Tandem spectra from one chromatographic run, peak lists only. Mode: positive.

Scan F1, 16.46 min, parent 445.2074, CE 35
strong (>30%): 144.1436 145.1847 271.3298 283.2420 288.0374 289.0670 305.9469 307.0394 362.6588 372.0822 420.9259 427.3015 435.8080
medium (5-30%): 249.0873 270.1015 345.1096 354.6501 355.9608 364.1461 370.9563 379.3336 382.1170 385.1179 395.8344 411.8747 422.3552 428.3027 432.3775

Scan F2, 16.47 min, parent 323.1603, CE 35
strong (>30%): 177.0658
medium (5-30%): 260.0292 305.1180
weak (<5%): 129.0868 145.1628 147.1401 277.0385

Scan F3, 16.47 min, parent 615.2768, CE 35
strong (>30%): 188.1965 205.0927
weak (<5%): 450.2604 596.9364

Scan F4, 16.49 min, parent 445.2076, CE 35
strong (>30%): 219.0538 270.2936 288.0899 289.0888 305.9609 307.1008 385.3119 399.2192 408.9971 427.3067 435.8539
medium (5-30%): 145.0661 162.8313 201.0604 208.8614 221.2220 327.1236 335.7944 348.3895 356.8334 365.4189 379.0312 389.3476 395.8564 403.3869 410.1662 413.9241 425.7425

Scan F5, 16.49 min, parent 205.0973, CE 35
strong (>30%): 188.1211

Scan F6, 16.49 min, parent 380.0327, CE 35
strong (>30%): 311.8968

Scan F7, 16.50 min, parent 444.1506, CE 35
strong (>30%): 288.0809 306.0858
medium (5-30%): 144.1610 270.1105 426.1734
weak (<5%): 162.1204 182.1458

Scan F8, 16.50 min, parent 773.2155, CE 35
strong (>30%): 465.0498 610.9183 626.9263
medium (5-30%): 303.0895 345.1533 449.1713 557.2460 754.2018 755.1380
weak (<5%): 429.0743 443.1199 486.0533 489.0250 526.2472 554.3829 645.9301 711.7941 751.0355

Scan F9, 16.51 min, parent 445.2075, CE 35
strong (>30%): 283.0304 289.1074 305.8420 307.0844 401.3925 427.2564 428.5231 436.0024
medium (5-30%): 144.1851 227.0669 244.2690 251.9928 264.3094 270.0098 271.0739 285.3436 288.0298 313.0447 326.2015 343.0740 352.2126 357.4073 358.3177 361.1344 363.9902 410.1198 416.2917 417.4029

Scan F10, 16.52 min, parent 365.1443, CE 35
strong (>30%): 189.1772 215.0113 231.1491 233.1158
medium (5-30%): 117.1221 141.1045 159.1192 171.1277 187.0173 251.0393 272.9518 311.0258 329.1425 347.1139
weak (<5%): 169.0956 191.0239 197.0729 203.0641 346.2980

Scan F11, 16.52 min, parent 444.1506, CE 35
strong (>30%): 288.0242 306.0396
medium (5-30%): 144.0431 270.1691 426.2451
weak (<5%): 162.1140 435.1815

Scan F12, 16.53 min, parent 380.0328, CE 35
strong (>30%): 311.9521

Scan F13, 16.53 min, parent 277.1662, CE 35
strong (>30%): 260.1447
medium (5-30%): 114.0993 115.0669 217.1318
weak (<5%): 147.0612 218.1339 235.2783

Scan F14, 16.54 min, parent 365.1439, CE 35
strong (>30%): 189.1320 215.0277 233.0631
medium (5-30%): 141.1233 159.1386 171.0650 187.0822 231.1849 250.8766 273.0430 311.1180 329.0693
weak (<5%): 185.1656 197.0910 202.8718 347.2058

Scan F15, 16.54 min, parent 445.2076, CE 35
strong (>30%): 144.0568 283.1644 288.0765 289.0519 306.2078 307.2419 316.2438 427.0819 435.6961
medium (5-30%): 145.1755 169.9041 177.1113 235.1433 248.2863 264.7064 270.2721 293.0741 298.2357 301.1642 324.3464 349.4296 364.1992 387.1322 401.3467 409.1758 413.2846 423.1982 433.4417

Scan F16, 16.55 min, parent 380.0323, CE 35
strong (>30%): 311.9353

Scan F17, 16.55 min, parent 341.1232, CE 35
strong (>30%): 179.1183 323.2643
medium (5-30%): 147.1703 176.9205 186.2219 295.0951 305.1148 331.8105
weak (<5%): 155.1460 191.1346 247.0375 267.9049 269.9588 275.1637 279.1848 285.0802 309.1945 313.3642 324.7760

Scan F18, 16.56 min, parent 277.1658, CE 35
strong (>30%): 260.1561
medium (5-30%): 114.0962 115.0985 217.1276 218.1518
weak (<5%): 147.1230 235.1715

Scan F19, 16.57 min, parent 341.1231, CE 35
strong (>30%): 179.1090 322.9957
medium (5-30%): 147.0782 186.1061 313.1348 332.3340
weak (<5%): 162.8766 191.0185 235.9613 245.2142 250.9065 275.2076 280.7481 283.2958 286.9947 295.2714 296.1773 305.1619 311.3604 314.1475 315.2184 323.8062

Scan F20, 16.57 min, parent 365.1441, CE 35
strong (>30%): 189.1495 215.1492 232.9767
medium (5-30%): 117.1030 141.0378 159.0643 171.1167 187.0978 203.0201 231.1314 250.9461 273.1154 311.0443 329.2366 347.1310
weak (<5%): 185.1436 190.8248 197.0281 346.2928 355.8032

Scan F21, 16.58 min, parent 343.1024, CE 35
strong (>30%): 163.1449 324.9083
medium (5-30%): 181.2132 334.1432
weak (<5%): 133.1034 165.1618 269.3058 272.1599 274.0560 275.0500 297.2364 311.0755 316.0009 325.6924 331.4031 336.7970

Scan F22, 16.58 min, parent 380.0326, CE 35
strong (>30%): 311.8932

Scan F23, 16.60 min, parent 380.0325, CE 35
strong (>30%): 311.9511

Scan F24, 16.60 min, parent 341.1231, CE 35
strong (>30%): 179.1590 323.2259
medium (5-30%): 147.1434 163.0595 186.1684 260.1736 305.2444 311.9366 331.6999 332.6576
weak (<5%): 160.1162 165.0408 177.8548 191.0810 238.2441 251.1895 263.1718 268.2502 271.2947 272.0620 273.1786 274.1217 281.0526 291.1585 295.1427 296.1178 324.2985 325.0048

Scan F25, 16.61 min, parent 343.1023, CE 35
strong (>30%): 163.0880 325.1814 334.2121
medium (5-30%): 165.1429 181.2309 240.1473 255.3120 261.0135 269.2818 275.1397 312.9655
weak (<5%): 154.0829 186.0306 228.1244 230.2671 245.0899 262.0877 274.1111 279.2485 280.0738 281.2012 281.8399 283.3082 298.1789 299.1399 307.1182 309.9539 326.0945

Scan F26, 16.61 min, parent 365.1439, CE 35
strong (>30%): 189.0988 215.0225 233.0364
medium (5-30%): 117.1110 141.1300 159.0742 171.1272 203.0871 231.0876 250.9594 291.1870 305.2870 311.1215 329.3797 347.2647 355.8880
weak (<5%): 123.1377 156.0298 169.1334 185.1596 187.0763 213.1498 273.1097 275.0964 302.0122 316.9840 341.7364

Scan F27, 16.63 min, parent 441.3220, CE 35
strong (>30%): 397.8871 423.2513
medium (5-30%): 182.2312 207.2061 254.9715 295.1643 319.3620 353.1711 360.3028 374.1216 392.3219 395.3128 405.2230 406.2599 408.1291 424.1713 426.9874 432.1786 433.1195
weak (<5%): 190.1815 200.2171 286.0969 318.1662 354.0923 380.8537 387.4296 396.4586 400.0851

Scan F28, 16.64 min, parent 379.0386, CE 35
strong (>30%): 309.9850 310.9546

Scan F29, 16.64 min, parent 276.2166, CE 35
strong (>30%): 258.2458
weak (<5%): 196.2663 240.2599

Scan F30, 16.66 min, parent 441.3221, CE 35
strong (>30%): 397.8022 415.6913 423.2130
medium (5-30%): 207.2066 213.1059 235.1671 279.2658 317.7933 336.0032 360.1584 360.8269 365.7256 366.3940 367.8931 374.3450 377.2127 392.2692 395.1700 403.3194 404.9981 410.7719 413.0822 414.3310 416.3219 425.6828 431.7143
weak (<5%): 368.8959 376.2313

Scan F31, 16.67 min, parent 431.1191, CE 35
strong (>30%): 246.2235 253.1306 255.0560 298.1087 299.1520 413.1292 421.8528
medium (5-30%): 163.1366 185.0448 186.1927 226.1129 229.9234 247.3112 254.1880 312.2587 318.3041 334.9044 339.0206 342.3743 344.1626 369.0868 385.1603 395.2947 405.8233 412.0446 414.3702 415.7401 423.4379

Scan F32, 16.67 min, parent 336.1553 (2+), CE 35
strong (>30%): 203.1870 247.1738 314.3014 327.3161 425.1529 570.1839
medium (5-30%): 129.0544 185.1859 313.5172 322.0883 426.2691 451.3194 487.3063 571.1334 598.1812 599.2636
weak (<5%): 156.9949 177.3187 182.1375 204.2475 221.1276 229.1831 248.1570 265.2076 297.0378 318.2184 452.2251 543.2971

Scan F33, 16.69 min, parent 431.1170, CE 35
strong (>30%): 163.0528 246.1117 254.9886 339.1589 413.1729
medium (5-30%): 173.0448 228.9876 260.2357 298.1467 299.2264 307.1463 311.3146 314.0085 321.1447 323.3092 332.9226 342.1777 387.3414 395.1464 399.4366 402.4845 406.7114 412.4468 413.9898 422.6677
weak (<5%): 253.2400 351.3086 417.7140

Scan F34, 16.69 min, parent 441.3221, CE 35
strong (>30%): 397.8872 423.1307
medium (5-30%): 162.9769 185.2340 222.2477 272.3141 279.2991 318.1224 334.9274 348.9456 355.0801 360.2376 368.1778 374.2658 376.7167 397.2310 405.1444 426.2748 431.9980
weak (<5%): 207.1857 235.1443 342.3784 352.7533 372.4510 381.0216 396.2923 408.0507 424.4046

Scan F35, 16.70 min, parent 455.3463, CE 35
strong (>30%): 373.6549 390.0798 412.4763 437.1862 443.6557 445.9019
medium (5-30%): 278.0836 279.1375 283.9596 293.0566 297.1733 317.2773 331.0626 334.0992 339.0771 374.3394 382.0469 390.7201 395.0105 396.6996 409.2033 410.6996 419.0340 429.8287 434.4886 436.0452 438.0478 439.7584

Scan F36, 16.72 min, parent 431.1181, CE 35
strong (>30%): 163.1814 254.8224 339.1269 413.1941
medium (5-30%): 136.9186 185.9811 237.2478 246.2770 253.2585 262.7331 284.2358 299.1071 308.2557 310.1194 321.0252 326.9381 330.8218 342.2176 344.1755 365.8315 384.9868 386.1545 387.0001 395.1176 396.3900 419.9862 421.7030 423.1520

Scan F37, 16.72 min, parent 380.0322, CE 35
strong (>30%): 311.9526

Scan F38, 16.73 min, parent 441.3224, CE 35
strong (>30%): 397.7509 415.8888 423.1180
medium (5-30%): 216.1644 243.1981 334.9437 351.0143 354.8021 360.2072 392.1519 395.3764 398.4415 405.2550 417.9067 419.8687 421.2373 424.0040 432.9068
weak (<5%): 301.1497 306.2358 306.8818 310.7474 344.2375 358.9920 360.9463 386.1390 432.2163 434.9184

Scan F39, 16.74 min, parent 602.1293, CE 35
strong (>30%): 263.9805 473.0542 527.1132
medium (5-30%): 236.1268 338.9672 370.0413 393.0366 468.0574
weak (<5%): 207.0987 274.0247 297.2571 322.1710 347.1915 404.9466 422.9006 584.3039 585.1071

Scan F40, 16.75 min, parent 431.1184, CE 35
strong (>30%): 163.0639 255.0356 339.1680 413.0367
medium (5-30%): 227.0756 241.8817 243.8962 245.8749 257.2892 269.0579 298.7944 301.0043 302.1284 310.2132 314.8974 321.0466 341.8600 344.4023 352.7496 363.2323 369.1538 385.3789 396.2926 412.3952 413.8117 419.2513 422.1530 422.8593

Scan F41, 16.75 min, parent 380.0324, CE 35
strong (>30%): 311.9429

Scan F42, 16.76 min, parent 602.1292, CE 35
strong (>30%): 264.0174 473.0750 527.0712
medium (5-30%): 207.1697 339.0329 370.0853 393.0018 468.0566
weak (<5%): 236.1675 274.1074 322.1136 353.0762 422.9608 584.1214 585.0905

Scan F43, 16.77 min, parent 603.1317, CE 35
strong (>30%): 264.0818 265.0154 474.0742 528.0656
medium (5-30%): 339.0254 340.0891 369.9944 371.0197 393.1489 394.0533 469.0325 473.0740 527.2011 585.1171 586.1472
weak (<5%): 207.0502 208.0332 209.0736 236.1574 237.1250 298.1121 322.1440 323.0799 354.1477 366.0223 405.9976 467.9961

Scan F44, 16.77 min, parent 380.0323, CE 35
strong (>30%): 311.9565

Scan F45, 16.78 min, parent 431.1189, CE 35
strong (>30%): 339.1019 413.1183
medium (5-30%): 163.1677 199.2315 205.1706 217.1125 227.2189 254.9870 307.9194 321.0461 333.3653 340.2329 342.1789 359.2309 384.8795 387.2316 395.4228 398.7558 399.7363 408.1624 421.1913 421.8495
weak (<5%): 147.0899 309.9321 310.8030 328.2371 362.2177 367.3238

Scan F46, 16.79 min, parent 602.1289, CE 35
strong (>30%): 264.0665 473.0896 527.0991
medium (5-30%): 339.1337 370.0141 393.0479 468.0684
weak (<5%): 199.1903 207.1187 236.0839 274.1553 297.1296 322.1112 365.0477 404.9100 422.9601 584.1341 585.1984

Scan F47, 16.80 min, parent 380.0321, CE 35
strong (>30%): 311.9436

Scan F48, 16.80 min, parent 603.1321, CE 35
strong (>30%): 264.0927 265.0746 473.1545 474.0483 528.1807
medium (5-30%): 323.0801 338.9460 340.1087 370.0433 370.9855 393.0814 394.1086 469.1236 527.2319 585.0034
weak (<5%): 207.0872 207.9532 236.1384 237.1911 297.0254 322.0818 406.0809 468.1117 586.1418

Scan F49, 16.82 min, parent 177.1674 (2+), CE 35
strong (>30%): 168.6559
medium (5-30%): 151.0835 203.2421

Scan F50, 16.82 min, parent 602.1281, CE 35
strong (>30%): 264.0266 473.0110 527.1561
medium (5-30%): 338.9924 370.0854 393.0427 468.1258
weak (<5%): 207.1041 236.1105 274.1215 321.9907 405.0391 422.9409 584.0850

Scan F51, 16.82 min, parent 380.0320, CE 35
strong (>30%): 311.9393

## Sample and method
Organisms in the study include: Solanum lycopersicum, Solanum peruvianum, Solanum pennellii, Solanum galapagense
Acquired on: LTQ-FT (Thermo Fisher Scientific)
Sample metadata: tissue: fruit; cultivar: LA3858; organism: Solanum peruvianum
Project: Comparison of fruit metabolites among tomato varieties 2
Accession: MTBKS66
